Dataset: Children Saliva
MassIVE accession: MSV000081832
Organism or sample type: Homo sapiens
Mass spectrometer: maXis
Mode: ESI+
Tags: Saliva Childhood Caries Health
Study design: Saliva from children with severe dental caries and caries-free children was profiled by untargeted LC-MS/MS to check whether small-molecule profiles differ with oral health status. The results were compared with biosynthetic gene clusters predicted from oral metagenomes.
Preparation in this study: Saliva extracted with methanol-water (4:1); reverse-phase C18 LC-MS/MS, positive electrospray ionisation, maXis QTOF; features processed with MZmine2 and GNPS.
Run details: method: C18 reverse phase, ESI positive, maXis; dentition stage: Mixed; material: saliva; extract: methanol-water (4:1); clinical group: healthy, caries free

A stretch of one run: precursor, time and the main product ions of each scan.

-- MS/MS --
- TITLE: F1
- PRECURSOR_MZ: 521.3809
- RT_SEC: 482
|Peak m/z|Relative|
|---:|---:|
|121.0127|13|
|161.1302|13|
|169.1567|17|
|187.1485|13|
|265.1240|17|
|302.1234|14|
|310.1237|7|
|313.0794|12|
|321.2389|9|
|323.2275|14|
|327.9591|8|
|348.1468|18|
|348.3645|3|
|349.1343|11|
|350.1446|11|
|397.2432|9|
|402.9593|19|
|462.2746|13|
|477.2882|17|
|477.3385|11|
|477.4577|15|
|479.2770|13|
|501.1295|12|
|502.5000|13|
|518.3468|18|
|519.3969|8|
|519.4828|41|
|519.5421|12|
|521.3758|100|

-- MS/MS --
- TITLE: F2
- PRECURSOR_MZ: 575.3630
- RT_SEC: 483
|Peak m/z|Relative|
|---:|---:|
|101.1125|2|
|123.1188|4|
|158.1186|1|
|197.0468|2|
|254.0967|1|
|256.1281|2|
|291.0814|6|
|292.0796|4|
|347.1396|12|
|348.1436|6|
|366.0604|1|
|403.2070|28|
|403.3867|1|
|403.7023|2|
|404.2090|6|
|405.2070|2|
|436.4156|2|
|459.2657|19|
|460.2719|6|
|473.2880|1|
|497.3324|2|
|499.3224|1|
|501.4560|1|
|515.2394|2|
|515.3271|42|
|515.3985|1|
|515.9905|1|
|516.3335|18|
|517.3344|6|
|519.3812|1|
|530.4219|1|
|537.3089|100|
|537.4084|1|
|538.3089|8|
|561.4352|1|
|573.5418|15|

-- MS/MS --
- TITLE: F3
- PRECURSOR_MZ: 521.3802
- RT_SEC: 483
|Peak m/z|Relative|
|---:|---:|
|79.0584|9|
|147.0081|8|
|171.0377|8|
|190.9121|8|
|238.0495|5|
|255.0243|8|
|261.1947|8|
|271.1158|6|
|281.1196|17|
|284.9735|6|
|307.0047|7|
|312.1645|11|
|319.1500|4|
|347.3336|7|
|361.3662|8|
|377.3024|6|
|391.2950|5|
|458.2287|4|
|465.3603|7|
|473.3841|5|
|476.1278|4|
|477.3083|9|
|477.3280|8|
|478.1794|5|
|480.2811|4|
|483.4069|6|
|486.4671|5|
|497.2543|5|
|501.4316|15|
|518.3229|4|
|518.4728|5|
|519.3008|6|
|519.3293|8|
|519.3720|5|
|519.4374|8|
|521.3862|100|

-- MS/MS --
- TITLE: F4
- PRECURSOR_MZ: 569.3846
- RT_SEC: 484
|Peak m/z|Relative|
|---:|---:|
|85.0963|2|
|95.0854|5|
|96.0907|3|
|97.1004|2|
|111.1140|3|
|123.1204|2|
|137.1366|3|
|143.0500|2|
|151.1590|2|
|156.1018|2|
|169.0525|2|
|177.1589|2|
|183.2160|2|
|207.1028|2|
|240.1865|2|
|267.2693|36|
|268.2646|9|
|269.2724|3|
|277.1759|59|
|278.1825|13|
|279.1902|11|
|285.2797|20|
|286.2779|3|
|287.2797|2|
|303.2886|3|
|313.1778|4|
|326.2956|3|
|327.1587|25|
|328.1666|4|
|329.1731|10|
|387.2187|2|
|407.2711|2|
|498.4253|2|
|566.3066|9|
|567.3646|100|
|569.3774|44|

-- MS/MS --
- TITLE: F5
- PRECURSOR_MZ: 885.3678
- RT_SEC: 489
|Peak m/z|Relative|
|---:|---:|
|119.0892|17|
|120.0910|13|
|175.1306|15|
|177.0837|10|
|181.1029|14|
|218.1636|13|
|265.2531|11|
|303.1966|16|
|363.2191|14|
|377.0611|25|
|411.3276|10|
|435.3390|11|
|439.3069|12|
|447.3719|18|
|476.1970|11|
|481.2627|14|
|481.3297|12|
|490.4319|12|
|492.9176|11|
|498.3280|10|
|531.3196|13|
|537.3100|12|
|539.6121|16|
|545.0584|11|
|571.1689|19|
|610.3697|15|
|649.1873|11|
|650.2068|30|
|689.2988|11|
|723.5002|14|
|729.2557|15|
|767.2990|29|
|807.3344|11|
|808.3218|16|
|881.7363|12|
|885.3763|100|

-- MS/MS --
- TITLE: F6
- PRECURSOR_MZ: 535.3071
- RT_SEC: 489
|Peak m/z|Relative|
|---:|---:|
|95.0838|24|
|101.0709|20|
|120.9982|18|
|123.0057|22|
|192.0757|18|
|215.1053|23|
|215.1359|17|
|240.2420|16|
|246.1257|14|
|282.2773|15|
|289.1853|17|
|295.0957|36|
|312.1667|28|
|338.2045|18|
|361.1730|19|
|366.1199|22|
|371.1043|17|
|376.3192|16|
|428.1389|16|
|443.4589|15|
|459.2655|14|
|471.3493|100|
|472.3607|49|
|495.3190|28|
|497.4138|18|
|515.3423|15|
|515.3829|14|
|516.3673|15|
|516.4304|16|
|520.3275|16|
|532.3428|31|
|533.3676|27|
|533.4211|25|
|533.5101|15|
|533.5386|17|
|535.3084|87|

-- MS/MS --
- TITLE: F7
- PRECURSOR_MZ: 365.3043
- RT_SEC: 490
|Peak m/z|Relative|
|---:|---:|
|117.0962|12|
|172.0430|6|
|179.1799|7|
|197.1521|13|
|203.1775|5|
|206.1872|10|
|268.1452|9|
|320.2533|9|
|324.3401|6|
|329.3111|5|
|331.3471|8|
|346.3136|7|
|348.3321|10|
|363.2853|28|
|365.3019|100|

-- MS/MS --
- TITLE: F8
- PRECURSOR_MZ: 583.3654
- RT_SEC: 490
|Peak m/z|Relative|
|---:|---:|
|101.0699|4|
|123.0420|6|
|205.1228|3|
|215.1625|5|
|223.0575|2|
|239.1236|4|
|257.2382|2|
|277.1706|5|
|283.1466|5|
|283.2737|5|
|325.8904|4|
|329.1281|5|
|329.1676|4|
|380.2296|4|
|401.1816|5|
|413.2515|4|
|415.1731|1|
|416.3376|3|
|481.3438|4|
|497.0240|2|
|503.1610|3|
|522.4575|3|
|526.2532|4|
|528.3563|4|
|529.2984|4|
|539.3901|2|
|564.1800|3|
|564.2531|2|
|567.4106|2|
|575.7393|2|
|580.3028|3|
|580.9324|2|
|581.2968|3|
|581.3588|7|
|581.4630|2|
|583.3592|100|

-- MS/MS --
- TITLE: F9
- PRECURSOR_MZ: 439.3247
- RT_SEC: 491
|Peak m/z|Relative|
|---:|---:|
|99.1266|9|
|136.0727|11|
|155.1026|12|
|202.0725|9|
|211.0956|8|
|225.1335|9|
|233.0338|7|
|251.1262|9|
|264.2021|8|
|269.0223|14|
|311.2235|7|
|313.1485|6|
|317.2712|11|
|327.7829|8|
|329.1744|6|
|359.3315|7|
|365.7962|6|
|375.1987|2|
|391.3959|10|
|405.3301|6|
|422.4195|8|
|423.4516|7|
|427.2570|3|
|436.8851|2|
|436.9781|10|
|437.2689|4|
|437.3109|31|
|439.3236|100|

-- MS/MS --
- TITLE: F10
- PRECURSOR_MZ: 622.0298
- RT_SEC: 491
|Peak m/z|Relative|
|---:|---:|
|97.0991|6|
|141.1732|8|
|171.9714|6|
|189.0369|6|
|206.1537|5|
|231.1316|8|
|243.9388|4|
|253.0392|5|
|269.9344|4|
|285.2393|4|
|292.9155|4|
|300.0730|5|
|311.9521|5|
|344.2114|5|
|364.2239|6|
|373.0092|6|
|379.1566|5|
|383.2877|6|
|393.9691|4|
|410.3080|4|
|411.9701|4|
|416.0005|5|
|436.3390|6|
|453.4116|6|
|457.3691|5|
|475.9855|6|
|540.0062|5|
|559.0240|4|
|559.5468|5|
|567.3965|4|
|579.4020|5|
|603.0278|5|
|603.4803|6|
|618.5260|7|
|619.4537|17|
|622.0242|100|

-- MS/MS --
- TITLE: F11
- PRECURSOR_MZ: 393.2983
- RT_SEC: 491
|Peak m/z|Relative|
|---:|---:|
|121.0327|1|
|125.1323|1|
|137.1341|1|
|149.0221|11|
|151.1179|1|
|158.9869|1|
|167.0313|4|
|168.0385|1|
|185.0924|1|
|207.0935|2|
|208.0288|1|
|230.9261|1|
|237.2147|1|
|247.1736|1|
|256.0948|1|
|262.1434|1|
|279.1575|1|
|281.1665|1|
|283.1485|1|
|289.1783|1|
|310.2862|1|
|315.3186|1|
|317.3294|1|
|331.9495|1|
|332.1916|1|
|337.2370|1|
|360.2029|1|
|373.3480|1|
|375.3234|1|
|375.3565|1|
|377.3405|1|
|391.2927|1|
|393.2961|100|

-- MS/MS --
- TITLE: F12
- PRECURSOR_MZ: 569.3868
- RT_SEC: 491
|Peak m/z|Relative|
|---:|---:|
|95.0856|11|
|115.0754|4|
|125.1346|5|
|127.1050|4|
|158.9978|4|
|161.0905|5|
|182.0541|4|
|213.0170|4|
|223.0936|6|
|244.0329|7|
|257.2122|4|
|277.1783|10|
|278.1739|8|
|279.1900|38|
|279.2223|6|
|280.1951|4|
|280.2114|4|
|290.2557|5|
|313.1811|20|
|327.1597|4|
|328.3432|3|
|329.1389|3|
|329.1743|18|
|331.1848|6|
|354.2217|4|
|355.3118|5|
|367.2534|4|
|382.2068|4|
|432.3917|3|
|433.3125|4|
|489.2634|3|
|531.3373|3|
|552.4613|4|
|567.2713|4|
|567.3739|20|
|569.3831|100|

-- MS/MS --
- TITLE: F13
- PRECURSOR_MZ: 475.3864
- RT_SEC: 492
|Peak m/z|Relative|
|---:|---:|
|97.1013|2|
|99.1135|2|
|101.0586|2|
|106.0017|2|
|120.9934|7|
|121.9989|2|
|123.0142|2|
|124.0367|2|
|152.0626|2|
|155.0217|2|
|162.0181|2|
|173.0344|2|
|229.0958|3|
|247.1422|2|
|249.0658|39|
|250.0682|4|
|251.0678|2|
|305.1288|39|
|305.1816|3|
|306.1336|11|
|307.1313|3|
|361.1935|100|
|362.1978|18|
|363.2025|4|
|414.2992|2|
|416.3257|2|
|417.2554|44|
|417.3132|2|
|418.2571|14|
|419.2630|3|
|428.3790|2|
|435.2773|2|
|437.3103|3|
|457.3712|3|
|458.3791|2|
|473.3216|80|

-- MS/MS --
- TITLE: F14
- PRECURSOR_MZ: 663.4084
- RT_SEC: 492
|Peak m/z|Relative|
|---:|---:|
|95.0810|14|
|107.0559|13|
|173.9576|10|
|179.1076|16|
|189.1154|8|
|191.0943|14|
|193.1435|14|
|194.1242|18|
|251.1387|16|
|252.1070|11|
|254.2897|11|
|271.1184|14|
|279.7108|8|
|280.2922|8|
|301.1287|12|
|308.2436|15|
|323.2430|13|
|355.2784|12|
|359.2367|10|
|439.1951|11|
|473.2944|9|
|478.1980|8|
|495.2612|10|
|496.2964|11|
|535.3684|11|
|551.3285|22|
|552.3522|8|
|565.5130|9|
|569.3596|8|
|601.0951|10|
|608.3423|14|
|630.3049|15|
|632.3228|8|
|661.2501|9|
|661.3813|10|
|663.3997|100|

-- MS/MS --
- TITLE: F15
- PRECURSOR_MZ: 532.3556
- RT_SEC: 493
|Peak m/z|Relative|
|---:|---:|
|207.2096|1|
|249.0658|26|
|250.0707|6|
|289.1008|2|
|305.1299|34|
|306.1324|5|
|307.1388|1|
|345.1666|2|
|361.1940|68|
|362.1987|11|
|363.2001|3|
|401.2279|2|
|402.2291|1|
|417.2577|41|
|418.2595|10|
|419.2688|1|
|457.2904|2|
|473.3215|100|
|474.3246|35|
|475.3296|3|
|495.3028|12|
|513.3516|1|
|532.3574|1|

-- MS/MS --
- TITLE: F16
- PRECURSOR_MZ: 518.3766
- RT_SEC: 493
|Peak m/z|Relative|
|---:|---:|
|127.0749|2|
|174.0379|2|
|179.1436|1|
|193.1206|2|
|223.0620|2|
|225.0215|2|
|249.0666|24|
|249.2480|1|
|250.0699|2|
|257.1083|1|
|289.1762|2|
|305.1287|33|
|306.1293|5|
|361.1910|67|
|362.1927|25|
|363.2014|4|
|374.3040|1|
|417.2563|50|
|417.3939|2|
|418.2560|13|
|419.2600|2|
|421.0980|1|
|455.4689|1|
|457.3846|1|
|459.3222|1|
|473.3155|100|
|473.4987|2|
|474.3271|23|
|475.3175|4|
|483.3627|2|
|497.2714|1|
|500.2447|2|
|515.3492|2|
|516.3528|2|
|516.4573|2|
|518.3713|24|

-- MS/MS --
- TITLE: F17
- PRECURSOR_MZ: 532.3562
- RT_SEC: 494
|Peak m/z|Relative|
|---:|---:|
|109.1033|1|
|218.1319|1|
|223.2156|1|
|249.0680|32|
|250.0725|5|
|279.1979|1|
|289.1000|4|
|305.1290|36|
|306.1338|3|
|345.1562|6|
|346.1672|1|
|361.1941|64|
|362.1992|13|
|401.1808|2|
|401.2263|10|
|402.2245|3|
|417.2567|31|
|418.2617|6|
|419.2640|2|
|420.2775|1|
|452.1779|1|
|457.2888|7|
|458.2929|2|
|473.3179|100|
|474.3215|31|
|475.3214|5|
|476.3477|2|
|495.2969|10|
|495.4040|1|
|513.3466|11|
|514.3484|4|

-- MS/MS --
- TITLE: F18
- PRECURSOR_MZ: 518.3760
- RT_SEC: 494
|Peak m/z|Relative|
|---:|---:|
|109.1063|4|
|120.9927|5|
|249.0636|14|
|250.0713|4|
|269.2966|3|
|299.1453|4|
|305.1272|29|
|306.1276|9|
|307.1310|3|
|345.1731|4|
|361.1904|79|
|362.1929|15|
|363.1832|4|
|363.2058|5|
|417.2551|43|
|418.2527|16|
|418.2851|3|
|419.2901|4|
|422.7788|4|
|427.1357|4|
|439.3114|3|
|443.1831|7|
|457.3626|3|
|473.3157|100|
|473.4069|4|
|474.3235|34|
|475.3245|8|
|475.3868|5|
|479.2664|6|
|479.3065|3|
|499.2473|7|
|500.2407|3|
|515.3327|10|
|515.4286|3|
|516.3427|9|
|518.3688|33|

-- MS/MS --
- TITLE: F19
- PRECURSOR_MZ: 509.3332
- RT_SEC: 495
|Peak m/z|Relative|
|---:|---:|
|85.0994|12|
|120.9910|7|
|151.0555|11|
|157.0850|8|
|167.1416|9|
|171.0875|11|
|177.0739|10|
|179.0504|8|
|179.0692|11|
|193.0412|8|
|195.1438|9|
|197.0583|23|
|208.0619|12|
|215.1650|8|
|225.1456|9|
|228.0949|9|
|241.1354|8|
|263.1147|10|
|265.1322|9|
|286.2172|8|
|295.2155|9|
|308.2731|10|
|323.1261|19|
|325.2413|9|
|361.2038|7|
|389.3438|12|
|390.2838|8|
|394.2832|8|
|420.0002|8|
|475.3427|17|
|481.4116|11|
|506.5471|8|
|507.3147|10|
|507.3622|21|
|507.4076|13|
|509.3282|100|

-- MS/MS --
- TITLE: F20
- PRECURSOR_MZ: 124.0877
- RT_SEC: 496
|Peak m/z|Relative|
|---:|---:|
|123.0872|13|
|123.9627|2|
|124.0862|100|
|124.4505|1|
|124.4690|1|

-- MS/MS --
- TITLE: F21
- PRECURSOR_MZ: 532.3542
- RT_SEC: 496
|Peak m/z|Relative|
|---:|---:|
|97.1096|14|
|109.0990|7|
|153.1577|10|
|178.0217|9|
|207.2098|18|
|208.0864|9|
|249.0679|30|
|256.1335|8|
|289.0999|9|
|291.1541|8|
|305.1269|8|
|306.1317|9|
|307.1507|14|
|345.1642|16|
|361.1626|7|
|361.1920|38|
|362.1791|8|
|363.2001|10|
|365.2444|10|
|401.2175|18|
|417.2579|36|
|417.2968|8|
|418.2558|7|
|418.3126|10|
|457.2813|16|
|473.2756|7|
|473.3155|100|
|474.3201|34|
|475.3242|9|
|482.3080|8|
|495.2994|18|
|497.4041|17|
|513.3378|13|
|514.3640|10|
|529.3798|7|
|530.4385|8|

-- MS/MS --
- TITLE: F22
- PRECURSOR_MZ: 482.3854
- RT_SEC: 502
|Peak m/z|Relative|
|---:|---:|
|95.0874|4|
|99.1194|1|
|111.9954|1|
|137.1082|2|
|151.0675|1|
|151.1142|2|
|167.1057|1|
|167.1508|2|
|175.1480|2|
|177.1288|3|
|181.0889|1|
|191.1447|4|
|193.1561|4|
|194.1685|2|
|195.1367|67|
|196.1417|5|
|197.1435|2|
|220.1354|1|
|237.1473|3|
|238.1443|2|
|239.1275|1|
|255.1600|44|
|255.2083|2|
|256.1626|6|
|257.1560|2|
|327.2029|1|
|417.4042|2|
|423.3468|100|
|423.3997|2|
|423.4380|3|
|424.3499|28|
|425.3530|5|
|427.2154|1|
|432.2964|2|
|445.3137|2|
|480.3828|2|

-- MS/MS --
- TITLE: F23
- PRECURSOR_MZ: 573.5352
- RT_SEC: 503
|Peak m/z|Relative|
|---:|---:|
|103.0747|4|
|109.0998|4|
|123.1153|17|
|123.1442|2|
|182.1291|3|
|183.1679|3|
|277.2829|2|
|280.2324|3|
|292.1558|3|
|295.0793|3|
|352.2969|3|
|353.2586|2|
|357.3525|3|
|376.3556|2|
|431.4448|2|
|434.4009|11|
|435.3951|3|
|436.3999|3|
|442.3950|2|
|465.4624|2|
|467.2676|3|
|474.4474|2|
|482.4562|3|
|484.4473|2|
|499.4276|3|
|500.4425|7|
|501.4481|10|
|502.4514|7|
|513.3594|3|
|554.4604|2|
|570.4954|2|
|571.3233|4|
|571.3958|37|
|571.5248|3|
|571.5926|3|
|573.5323|100|

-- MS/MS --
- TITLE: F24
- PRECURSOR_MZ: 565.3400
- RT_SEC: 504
|Peak m/z|Relative|
|---:|---:|
|101.0680|11|
|113.1319|13|
|122.9916|13|
|123.1119|19|
|170.0931|12|
|222.2350|17|
|225.1568|13|
|239.2363|17|
|251.2032|11|
|277.1795|19|
|282.1302|13|
|282.2791|66|
|283.2814|35|
|291.1849|15|
|299.3018|17|
|300.3218|15|
|305.1007|12|
|310.3126|100|
|311.3142|29|
|313.1851|15|
|313.2949|17|
|319.1518|14|
|327.1335|14|
|327.3262|27|
|392.1577|11|
|417.3235|10|
|439.3549|10|
|468.3226|9|
|487.3316|14|
|494.4238|11|
|518.3022|9|
|549.4627|15|
|562.4487|9|
|562.5521|20|
|563.4380|9|
|563.5366|14|

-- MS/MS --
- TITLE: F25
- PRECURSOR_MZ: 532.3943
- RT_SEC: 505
|Peak m/z|Relative|
|---:|---:|
|95.0751|5|
|95.0811|6|
|97.0984|5|
|115.0869|5|
|194.9949|6|
|207.2070|9|
|231.1215|5|
|258.2050|6|
|263.0835|19|
|289.1751|5|
|291.1048|8|
|295.0639|5|
|307.1918|8|
|319.1435|28|
|335.2505|6|
|337.2833|5|
|361.1871|6|
|363.1520|5|
|375.2077|65|
|376.2074|20|
|387.2503|5|
|431.2666|39|
|432.2686|15|
|433.2695|5|
|449.4103|7|
|470.0669|6|
|487.1873|5|
|487.3326|100|
|488.3352|28|
|489.3378|12|
|493.4211|12|
|494.3497|6|
|505.3715|5|
|529.3902|14|
|530.3882|7|
|532.3992|28|

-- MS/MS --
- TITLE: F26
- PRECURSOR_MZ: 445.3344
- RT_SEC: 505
|Peak m/z|Relative|
|---:|---:|
|83.0828|14|
|109.0992|12|
|117.0555|18|
|135.0835|16|
|156.1374|16|
|163.1470|13|
|189.1291|12|
|205.2016|12|
|225.0210|11|
|242.2234|12|
|248.2531|13|
|251.1793|11|
|269.8651|13|
|277.1400|13|
|285.0068|20|
|285.2518|16|
|293.3204|13|
|294.2234|6|
|359.0277|6|
|359.0829|11|
|371.2512|9|
|373.3391|10|
|385.3242|7|
|391.2884|15|
|401.3249|11|
|409.3610|8|
|421.2192|6|
|425.3545|15|
|425.4237|9|
|425.4419|11|
|429.0745|10|
|430.0805|13|
|432.0927|9|
|443.3686|16|
|443.4367|13|
|445.3289|100|

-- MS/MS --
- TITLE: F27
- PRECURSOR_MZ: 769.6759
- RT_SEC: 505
|Peak m/z|Relative|
|---:|---:|
|103.0756|8|
|164.9774|5|
|179.0019|12|
|180.0021|7|
|193.1335|7|
|194.9960|15|
|195.9950|6|
|196.9731|12|
|197.0116|6|
|211.0106|8|
|213.0034|5|
|215.0020|5|
|219.1526|5|
|228.9975|7|
|251.0870|5|
|252.0167|4|
|281.1492|5|
|282.1035|7|
|331.2219|8|
|342.3147|5|
|375.2075|4|
|375.3674|5|
|381.2357|5|
|435.2749|8|
|451.1631|5|
|465.3166|5|
|491.3231|5|
|520.3355|6|
|599.3362|5|
|601.3755|5|
|659.3822|8|
|754.5662|5|
|763.2271|5|
|767.3907|5|
|767.8209|8|
|769.6731|100|

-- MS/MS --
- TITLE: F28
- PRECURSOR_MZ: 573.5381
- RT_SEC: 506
|Peak m/z|Relative|
|---:|---:|
|123.1153|8|
|157.0820|5|
|177.0884|83|
|178.0917|15|
|179.1038|5|
|207.0990|87|
|223.1252|6|
|253.1382|12|
|254.1353|7|
|283.1522|49|
|284.1534|7|
|289.1056|7|
|329.1933|38|
|359.2038|19|
|377.2043|5|
|401.2251|11|
|434.4000|7|
|436.4103|5|
|457.2920|11|
|465.3565|21|
|466.3646|8|
|474.4293|5|
|500.4415|23|
|501.4417|9|
|502.4698|13|
|513.3505|44|
|514.3530|15|
|535.3298|18|
|536.3311|5|
|541.4044|16|
|542.4020|11|
|554.4506|42|
|559.4189|5|
|570.3833|11|
|571.4026|56|
|573.5361|100|

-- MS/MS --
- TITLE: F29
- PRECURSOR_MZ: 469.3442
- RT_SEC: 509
|Peak m/z|Relative|
|---:|---:|
|109.1010|2|
|138.1309|3|
|139.1086|2|
|182.1517|5|
|183.1769|3|
|197.0719|2|
|201.0684|3|
|202.1695|3|
|209.0682|3|
|209.2248|2|
|211.0796|3|
|219.1760|4|
|227.0798|11|
|228.0916|3|
|233.2182|3|
|237.1095|4|
|243.2150|4|
|244.2052|2|
|245.0936|28|
|265.1388|2|
|283.1451|4|
|285.1452|3|
|301.1582|84|
|301.2003|2|
|302.1569|15|
|303.1797|3|
|369.2566|2|
|381.3511|2|
|411.3528|2|
|426.3428|3|
|427.3466|3|
|435.4354|2|
|439.8519|2|
|447.3796|2|
|467.3466|4|
|469.3419|100|

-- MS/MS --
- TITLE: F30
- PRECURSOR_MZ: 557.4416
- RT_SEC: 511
|Peak m/z|Relative|
|---:|---:|
|117.0889|17|
|144.1155|18|
|163.0766|51|
|167.1249|24|
|223.1556|24|
|251.0368|34|
|256.0917|21|
|283.1439|26|
|285.2126|17|
|307.1854|18|
|316.1788|19|
|345.1716|18|
|363.1687|20|
|387.2506|16|
|411.3499|17|
|412.2829|18|
|441.2567|20|
|445.2446|34|
|446.2464|16|
|449.3646|46|
|450.3618|18|
|461.2753|22|
|468.4114|25|
|469.4061|33|
|481.6663|16|
|486.3578|17|
|486.4323|66|
|487.4227|27|
|487.7504|17|
|498.4337|22|
|501.3280|24|
|513.4344|19|
|515.5010|19|
|525.4193|42|
|526.4115|46|
|557.4434|100|

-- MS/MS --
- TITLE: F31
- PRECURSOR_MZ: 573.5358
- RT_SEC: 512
|Peak m/z|Relative|
|---:|---:|
|101.0729|4|
|117.0901|4|
|123.1141|8|
|143.1037|4|
|169.1927|4|
|176.1550|3|
|183.1700|4|
|204.1077|5|
|208.0744|4|
|211.1546|5|
|213.1425|4|
|221.0921|3|
|222.1443|3|
|243.1091|3|
|249.2210|3|
|286.2152|5|
|345.1542|4|
|401.2224|4|
|425.3552|3|
|427.3569|4|
|434.3979|5|
|436.4076|5|
|457.2781|6|
|459.4393|3|
|484.3775|4|
|500.3251|3|
|500.4471|26|
|501.4540|7|
|502.4594|16|
|531.3240|3|
|535.3282|4|
|537.3963|4|
|554.4462|3|
|559.4056|3|
|570.3721|5|
|573.5317|100|

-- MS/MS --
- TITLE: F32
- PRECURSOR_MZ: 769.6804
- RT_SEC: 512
|Peak m/z|Relative|
|---:|---:|
|117.0893|5|
|164.9838|6|
|165.9943|5|
|179.0021|17|
|180.0017|14|
|180.9962|4|
|194.9948|8|
|196.9764|10|
|197.0123|3|
|205.0129|5|
|205.9912|5|
|210.9942|4|
|213.0038|19|
|229.0043|4|
|247.0116|4|
|250.0804|5|
|267.0804|4|
|268.0875|4|
|282.1036|5|
|283.0906|6|
|293.1708|4|
|309.1007|5|
|312.2708|4|
|341.2281|3|
|343.0615|3|
|397.2856|3|
|433.2716|3|
|437.2914|4|
|468.1992|4|
|482.1528|4|
|503.4972|3|
|543.3627|5|
|554.8730|5|
|767.1508|8|
|768.1295|7|
|769.6708|100|

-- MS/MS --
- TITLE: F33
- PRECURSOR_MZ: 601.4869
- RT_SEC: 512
|Peak m/z|Relative|
|---:|---:|
|140.1092|13|
|177.1096|12|
|178.9995|55|
|182.9764|15|
|229.0058|25|
|229.9963|29|
|235.0805|16|
|251.0562|17|
|261.2603|16|
|279.0912|18|
|307.0996|12|
|309.2500|16|
|323.1815|15|
|327.1940|23|
|431.1791|13|
|432.9677|13|
|445.3978|13|
|475.3000|19|
|480.4189|20|
|487.2940|19|
|513.2672|14|
|518.3738|15|
|524.4264|15|
|526.4067|14|
|527.4742|14|
|529.4419|19|
|536.3970|13|
|540.3806|17|
|541.3328|13|
|542.3320|13|
|584.4020|18|
|599.3367|14|
|599.3966|20|
|599.4818|14|
|599.5403|27|
|601.4825|100|

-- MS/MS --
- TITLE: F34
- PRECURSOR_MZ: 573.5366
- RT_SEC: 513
|Peak m/z|Relative|
|---:|---:|
|102.9828|4|
|123.1145|15|
|124.0856|3|
|154.0842|3|
|171.1030|4|
|215.1406|5|
|243.2067|3|
|245.2217|4|
|276.1985|4|
|281.2380|4|
|289.1046|3|
|296.9563|4|
|330.1752|5|
|345.0258|3|
|385.2662|4|
|401.2124|9|
|411.2260|4|
|435.3981|3|
|436.4126|13|
|446.3196|4|
|457.2773|5|
|500.4495|29|
|501.4556|6|
|502.4555|11|
|503.4608|4|
|503.4918|4|
|511.3306|4|
|513.3538|12|
|515.3675|4|
|520.4388|3|
|526.4100|3|
|535.3235|3|
|570.4615|8|
|571.3563|6|
|571.4431|7|
|573.5372|100|

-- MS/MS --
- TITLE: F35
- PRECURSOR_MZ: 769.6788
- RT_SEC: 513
|Peak m/z|Relative|
|---:|---:|
|118.0841|4|
|164.9852|8|
|165.1204|5|
|165.9865|4|
|166.0983|7|
|179.0013|26|
|180.9987|8|
|181.9924|4|
|194.9980|7|
|197.0030|5|
|198.9670|4|
|198.9876|6|
|205.0146|8|
|213.0006|5|
|214.9867|6|
|219.0323|3|
|224.9917|4|
|229.0008|4|
|231.0255|5|
|236.0638|3|
|240.9980|5|
|263.0893|5|
|265.0835|4|
|267.0810|3|
|281.1067|6|
|282.1047|7|
|283.0816|4|
|338.3335|4|
|340.1090|4|
|355.3478|6|
|397.0932|4|
|471.3874|5|
|502.3917|5|
|594.3479|3|
|768.1424|5|
|769.6742|100|

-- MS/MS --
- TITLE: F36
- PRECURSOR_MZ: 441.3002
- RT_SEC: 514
|Peak m/z|Relative|
|---:|---:|
|95.0841|8|
|111.1154|7|
|113.0614|6|
|121.0081|9|
|141.1244|12|
|143.0853|5|
|168.1544|7|
|177.1652|6|
|195.1376|7|
|195.2039|5|
|199.9711|9|
|223.2045|7|
|228.1445|6|
|231.0951|4|
|231.2174|4|
|235.2348|6|
|281.0633|6|
|288.0570|5|
|295.2285|6|
|329.1745|4|
|337.3516|10|
|337.7866|7|
|371.3016|9|
|381.3592|7|
|400.3200|9|
|401.3135|8|
|403.3483|8|
|403.3939|7|
|416.0030|4|
|420.3894|5|
|421.3614|9|
|422.2034|5|
|424.3971|4|
|439.3513|31|
|439.4188|5|
|441.3003|100|

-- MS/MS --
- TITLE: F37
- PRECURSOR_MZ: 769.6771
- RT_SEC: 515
|Peak m/z|Relative|
|---:|---:|
|164.1169|6|
|164.9865|6|
|178.9930|9|
|179.0084|6|
|179.9964|7|
|180.9748|4|
|182.9965|6|
|195.0054|14|
|195.9954|7|
|196.9853|4|
|197.0032|5|
|198.9950|6|
|210.9954|6|
|212.9916|9|
|214.9828|5|
|217.0972|5|
|221.0355|9|
|227.1078|5|
|230.0025|4|
|241.0841|7|
|263.0943|5|
|269.0704|6|
|301.1518|6|
|354.3709|5|
|449.2922|6|
|521.4169|4|
|547.3550|4|
|565.3107|7|
|599.4138|5|
|626.5889|4|
|687.2722|6|
|695.4308|5|
|767.1371|6|
|767.4003|5|
|767.6584|4|
|769.6758|100|

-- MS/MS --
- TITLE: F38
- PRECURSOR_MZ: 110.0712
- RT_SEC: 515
|Peak m/z|Relative|
|---:|---:|
|99.5092|5|
|110.0709|100|

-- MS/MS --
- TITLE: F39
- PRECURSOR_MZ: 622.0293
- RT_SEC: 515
|Peak m/z|Relative|
|---:|---:|
|115.0998|6|
|124.0836|5|
|161.0822|5|
|163.1089|5|
|174.1583|5|
|193.0172|6|
|233.1704|7|
|264.2662|11|
|290.9451|13|
|309.9517|5|
|310.9378|6|
|321.2236|5|
|331.9562|6|
|333.2661|6|
|393.9715|16|
|402.2043|6|
|415.9678|5|
|445.1858|5|
|478.0021|8|
|481.3226|6|
|503.2621|6|
|508.4493|5|
|523.3941|7|
|540.0146|11|
|541.4268|10|
|558.0043|5|
|560.3927|5|
|565.2816|6|
|575.3369|6|
|581.3744|5|
|607.4755|5|
|619.3950|5|
|619.4525|9|
|620.4208|8|
|620.4807|6|
|622.0302|100|

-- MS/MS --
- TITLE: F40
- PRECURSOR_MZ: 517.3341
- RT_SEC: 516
|Peak m/z|Relative|
|---:|---:|
|105.0669|2|
|106.0069|4|
|123.1186|5|
|125.0893|4|
|127.1124|3|
|151.1497|3|
|157.0141|2|
|159.1194|3|
|164.1508|3|
|175.0195|2|
|207.1909|3|
|207.2057|4|
|239.1116|2|
|251.1550|3|
|260.1411|2|
|278.1183|3|
|309.3101|2|
|326.9628|3|
|345.1499|3|
|347.1571|3|
|359.3182|2|
|385.3943|2|
|403.3689|3|
|435.4716|3|
|449.3643|2|
|470.4394|2|
|472.4340|3|
|473.3967|3|
|475.3020|3|
|490.1310|3|
|497.3888|3|
|500.4156|3|
|514.4321|2|
|515.3692|2|
|515.4385|4|
|517.3291|100|
